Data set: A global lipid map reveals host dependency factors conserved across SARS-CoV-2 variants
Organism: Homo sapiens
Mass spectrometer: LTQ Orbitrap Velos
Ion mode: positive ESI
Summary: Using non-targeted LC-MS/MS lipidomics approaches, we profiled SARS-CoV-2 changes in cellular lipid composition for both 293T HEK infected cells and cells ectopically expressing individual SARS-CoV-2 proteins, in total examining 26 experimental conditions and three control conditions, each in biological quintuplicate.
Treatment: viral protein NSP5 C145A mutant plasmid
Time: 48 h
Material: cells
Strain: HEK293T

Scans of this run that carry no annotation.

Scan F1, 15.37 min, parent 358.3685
357.2458 = 3%
357.3571 = 38%
358.1701 = 1%
358.2193 = 1%
358.2543 = 16%
358.3680 = 100%

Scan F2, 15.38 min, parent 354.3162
353.2234 = 2%
353.3047 = 40%
354.1285 = 1%
354.1884 = 1%
354.2263 = 12%
354.3139 = 100%

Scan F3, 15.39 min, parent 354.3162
103.1275 = 7%
106.1087 = 3%
125.1052 = 3%
145.1426 = 6%
159.1662 = 4%
170.0900 = 4%
171.1723 = 5%
173.1689 = 9%
174.1938 = 7%
175.1591 = 3%
184.1159 = 6%
185.2082 = 3%
198.1842 = 4%
212.1604 = 3%
213.2270 = 5%
214.0132 = 3%
225.2782 = 3%
228.2831 = 6%
230.1597 = 10%
233.2137 = 3%
255.1306 = 8%
257.2729 = 4%
262.2882 = 4%
268.3024 = 3%
269.2961 = 3%
281.3036 = 3%
283.3284 = 4%
284.3258 = 19%
298.2878 = 13%
309.2848 = 6%
311.2929 = 3%
319.3815 = 3%
326.3308 = 10%
336.3329 = 100%
337.3411 = 11%
339.2968 = 4%

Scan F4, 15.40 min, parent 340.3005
339.1973 = 1%
339.2878 = 14%
339.3263 = 14%
340.1159 = 1%
340.2057 = 6%
340.3000 = 100%
340.3289 = 3%
340.3544 = 6%

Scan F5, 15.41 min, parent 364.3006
363.2028 = 1%
363.2883 = 21%
364.1192 = 1%
364.2123 = 4%
364.2671 = 2%
364.3003 = 100%
364.3570 = 1%

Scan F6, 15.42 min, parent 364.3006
109.1373 = 13%
123.0391 = 15%
131.0536 = 11%
149.1128 = 27%
210.1194 = 16%
223.1154 = 41%
224.1583 = 42%
225.2593 = 13%
237.1343 = 13%
238.2295 = 59%
239.1710 = 35%
248.1817 = 34%
251.1984 = 19%
252.1761 = 57%
253.1993 = 13%
255.0966 = 11%
264.2164 = 11%
265.2751 = 33%
266.2064 = 20%
289.2196 = 22%
290.3040 = 14%
292.3438 = 28%
293.3568 = 49%
294.2471 = 70%
303.2957 = 11%
306.3574 = 11%
307.2866 = 64%
308.1598 = 66%
320.2719 = 35%
322.3264 = 27%
329.2672 = 12%
345.3358 = 49%
346.2330 = 100%
347.1510 = 16%
349.2300 = 41%
355.0545 = 13%

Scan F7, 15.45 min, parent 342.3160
341.1199 = 1%
341.2131 = 2%
341.3047 = 45%
341.3643 = 2%
342.0482 = 1%
342.1307 = 1%
342.1905 = 1%
342.2227 = 21%
342.2834 = 1%
342.3156 = 100%

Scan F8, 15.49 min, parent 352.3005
89.1231 = 18%
95.1183 = 19%
96.0732 = 10%
97.1230 = 19%
126.1442 = 12%
158.1010 = 16%
164.1678 = 13%
169.1386 = 14%
177.0574 = 13%
184.1890 = 19%
185.1764 = 76%
199.1101 = 23%
210.2434 = 22%
212.2115 = 12%
214.2610 = 16%
220.1766 = 14%
225.2218 = 23%
228.2295 = 26%
240.2724 = 55%
255.2893 = 34%
259.3079 = 26%
267.1865 = 100%
268.2611 = 15%
269.1647 = 49%
278.3494 = 14%
281.2442 = 25%
283.2671 = 14%
295.2108 = 50%
296.3130 = 40%
308.2670 = 26%
309.2916 = 15%
310.3719 = 32%
326.6511 = 30%
335.3330 = 79%
337.3836 = 13%
346.1659 = 14%

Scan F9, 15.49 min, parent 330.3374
312.3262 = 1%
330.3392 = 100%

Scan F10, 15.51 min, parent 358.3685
357.2456 = 3%
357.3579 = 37%
358.2547 = 17%
358.3684 = 100%
358.4334 = 1%

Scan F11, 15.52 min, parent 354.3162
353.2202 = 1%
353.3046 = 34%
354.1268 = 1%
354.2248 = 11%
354.3140 = 100%

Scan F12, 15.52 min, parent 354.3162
103.1325 = 7%
137.0972 = 3%
174.2239 = 5%
175.0763 = 10%
188.2334 = 3%
190.2034 = 3%
197.1209 = 6%
199.1405 = 3%
200.0125 = 3%
201.1109 = 2%
202.2000 = 8%
213.2053 = 11%
214.1022 = 3%
215.0629 = 6%
216.1640 = 7%
222.2581 = 7%
227.1659 = 11%
230.2574 = 5%
231.1440 = 5%
247.0747 = 4%
256.1867 = 10%
266.2761 = 3%
269.2640 = 7%
270.2964 = 3%
272.2783 = 13%
284.3225 = 8%
293.7768 = 3%
296.1592 = 2%
297.3473 = 16%
298.1518 = 6%
321.3822 = 3%
326.2760 = 2%
335.3350 = 3%
336.3251 = 100%
337.3557 = 4%
348.0822 = 10%

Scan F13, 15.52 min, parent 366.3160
284.2953 = 7%
366.3162 = 100%

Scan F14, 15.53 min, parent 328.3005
117.0734 = 1%
328.2985 = 100%

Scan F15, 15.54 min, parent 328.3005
71.0136 = 8%
75.0588 = 40%
112.1195 = 11%
117.0314 = 100%
121.0623 = 9%
145.1051 = 22%
159.1367 = 19%
160.1557 = 8%
172.9560 = 13%
187.9980 = 14%
200.0967 = 9%
201.2051 = 15%
218.1661 = 11%
228.2249 = 7%
229.1953 = 12%
232.2383 = 8%
241.2233 = 14%
243.2914 = 21%
244.2494 = 14%
251.1305 = 9%
252.1049 = 8%
257.2446 = 26%
258.2241 = 8%
268.2038 = 13%
269.2606 = 8%
271.2173 = 22%
272.3355 = 23%
286.0854 = 78%
286.9120 = 24%
300.3317 = 9%
310.2816 = 99%
311.2463 = 15%
313.0827 = 12%
314.2003 = 10%
320.0331 = 8%
322.1595 = 10%

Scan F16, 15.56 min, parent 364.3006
363.2052 = 1%
363.2892 = 19%
364.2144 = 3%
364.3010 = 100%
364.3368 = 2%
364.3580 = 1%
364.3826 = 1%

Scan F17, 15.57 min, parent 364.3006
149.1749 = 27%
210.2117 = 28%
223.0789 = 27%
224.1300 = 36%
225.2019 = 19%
235.1080 = 15%
237.2591 = 44%
238.2159 = 38%
247.2623 = 16%
248.2140 = 13%
249.2643 = 22%
251.2780 = 60%
252.3041 = 48%
253.2624 = 38%
254.2929 = 13%
265.3166 = 25%
266.2621 = 50%
267.3173 = 29%
272.7318 = 23%
275.3126 = 21%
279.1863 = 92%
280.1982 = 60%
282.2809 = 25%
294.2390 = 87%
295.0256 = 15%
307.3641 = 30%
308.3048 = 88%
317.3329 = 19%
320.3055 = 14%
321.3545 = 25%
322.3702 = 98%
329.2702 = 17%
345.3602 = 100%
347.3850 = 15%
348.2284 = 18%
350.0513 = 35%

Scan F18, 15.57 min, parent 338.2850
256.2640 = 29%
303.3055 = 2%
321.3156 = 3%
338.2862 = 100%

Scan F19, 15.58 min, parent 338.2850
198.1789 = 2%
226.2326 = 3%
256.2610 = 100%
303.2421 = 19%
321.3026 = 31%

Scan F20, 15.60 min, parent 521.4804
271.1387 = 5%
283.1699 = 4%
297.1333 = 7%
313.1578 = 5%
325.1628 = 5%
341.3273 = 5%
343.2755 = 4%
352.3790 = 10%
353.4006 = 6%
354.3345 = 32%
383.4611 = 8%
394.3094 = 5%
397.2835 = 9%
407.4142 = 4%
409.3528 = 6%
416.3395 = 7%
417.3391 = 5%
423.5009 = 6%
433.4397 = 8%
434.4102 = 26%
435.9035 = 6%
436.5111 = 7%
438.5143 = 6%
449.4880 = 5%
461.3194 = 11%
462.1841 = 4%
463.4418 = 26%
475.5195 = 15%
477.3039 = 7%
479.3677 = 14%
486.5237 = 6%
492.4189 = 13%
493.5829 = 7%
502.3992 = 56%
503.4978 = 100%
504.4330 = 38%

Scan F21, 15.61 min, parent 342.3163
341.1190 = 1%
341.2116 = 2%
341.3046 = 40%
341.3590 = 7%
342.0460 = 1%
342.1288 = 1%
342.1906 = 1%
342.2221 = 19%
342.2851 = 1%
342.3155 = 100%

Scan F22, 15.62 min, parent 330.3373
312.3273 = 1%
330.3396 = 100%

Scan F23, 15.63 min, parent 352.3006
99.0230 = 16%
109.0874 = 14%
148.0165 = 17%
153.0496 = 15%
168.1672 = 13%
171.2072 = 18%
172.1747 = 24%
173.1344 = 48%
174.1476 = 23%
187.1368 = 51%
198.1705 = 16%
210.1830 = 17%
211.2387 = 31%
215.2181 = 15%
220.2751 = 19%
225.1304 = 15%
228.1367 = 15%
239.2995 = 13%
240.2607 = 38%
251.0123 = 13%
253.3105 = 27%
254.2281 = 13%
255.2879 = 43%
256.2980 = 47%
269.1867 = 21%
278.3145 = 32%
281.3410 = 28%
282.2030 = 23%
292.3306 = 52%
294.7550 = 43%
296.3405 = 78%
310.2999 = 32%
324.3358 = 80%
335.3163 = 100%
336.3571 = 25%
340.1911 = 18%

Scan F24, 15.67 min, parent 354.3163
82.8659 = 5%
86.0188 = 5%
103.1311 = 31%
122.9538 = 8%
123.9160 = 11%
157.0997 = 12%
185.0641 = 7%
190.1768 = 8%
196.1633 = 8%
199.2284 = 17%
200.2270 = 24%
214.2089 = 28%
216.2078 = 13%
227.2438 = 13%
241.2716 = 15%
244.2957 = 10%
255.2818 = 13%
256.1604 = 8%
257.2783 = 9%
258.2258 = 7%
269.2991 = 18%
270.2415 = 15%
271.2681 = 16%
272.2262 = 12%
283.2477 = 27%
284.2816 = 12%
294.2103 = 9%
312.2451 = 34%
312.9506 = 7%
318.3715 = 6%
326.3653 = 18%
336.2798 = 100%
337.0162 = 18%
339.4113 = 8%
341.2708 = 10%
347.1930 = 6%

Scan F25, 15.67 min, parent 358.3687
357.2463 = 4%
357.3580 = 38%
358.1709 = 1%
358.2182 = 1%
358.2545 = 17%
358.3351 = 1%
358.3683 = 100%

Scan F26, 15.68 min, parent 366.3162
284.2954 = 5%
366.3163 = 100%

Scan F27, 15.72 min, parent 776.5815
183.9782 = 40%
504.3411 = 52%
522.2990 = 100%
522.9216 = 2%
577.5723 = 2%
717.3611 = 8%
757.7095 = 3%
758.5757 = 8%

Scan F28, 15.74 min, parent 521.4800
319.3524 = 4%
323.3751 = 14%
329.2875 = 5%
341.3943 = 5%
352.3722 = 5%
353.3586 = 8%
354.4382 = 37%
355.3644 = 6%
369.4358 = 6%
382.3624 = 5%
394.3862 = 4%
397.3835 = 9%
409.4496 = 7%
417.4564 = 4%
421.2924 = 5%
422.4918 = 4%
423.4477 = 8%
433.4919 = 13%
434.4535 = 22%
438.6507 = 4%
439.3710 = 4%
447.5106 = 4%
448.5330 = 5%
451.3528 = 8%
460.4931 = 7%
463.5212 = 26%
465.5069 = 7%
475.4745 = 8%
478.4430 = 8%
479.5814 = 17%
491.9936 = 4%
492.8061 = 6%
493.5362 = 5%
502.5515 = 35%
503.4745 = 100%
504.4966 = 33%

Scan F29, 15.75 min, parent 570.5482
121.1108 = 5%
123.0824 = 4%
135.0703 = 10%
137.0570 = 5%
149.0693 = 6%
151.1510 = 4%
153.1261 = 4%
163.1547 = 4%
172.2155 = 2%
207.2139 = 5%
225.1513 = 50%
253.3004 = 2%
254.2575 = 22%
271.2571 = 5%
272.2539 = 100%
328.3164 = 14%
371.3053 = 3%
372.3169 = 3%
403.3682 = 2%
496.5185 = 13%
514.5651 = 3%
551.4861 = 4%
552.4446 = 15%
553.3809 = 4%

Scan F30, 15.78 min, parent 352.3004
124.1087 = 16%
163.1924 = 13%
171.1599 = 52%
186.1768 = 19%
187.2353 = 28%
191.1751 = 17%
197.1067 = 64%
201.2495 = 13%
209.0967 = 28%
210.2468 = 16%
211.1527 = 21%
213.0233 = 27%
219.1353 = 16%
220.2624 = 19%
225.1955 = 39%
228.1871 = 49%
243.2392 = 34%
244.2680 = 32%
245.1871 = 16%
256.3159 = 57%
269.1938 = 19%
270.2502 = 74%
281.3348 = 100%
290.2075 = 31%
295.2335 = 25%
296.3475 = 85%
306.3553 = 19%
310.3391 = 28%
318.2819 = 15%
324.3700 = 84%
333.7634 = 32%
334.4067 = 92%
335.3568 = 83%
337.3583 = 60%
338.2635 = 50%
339.1953 = 15%
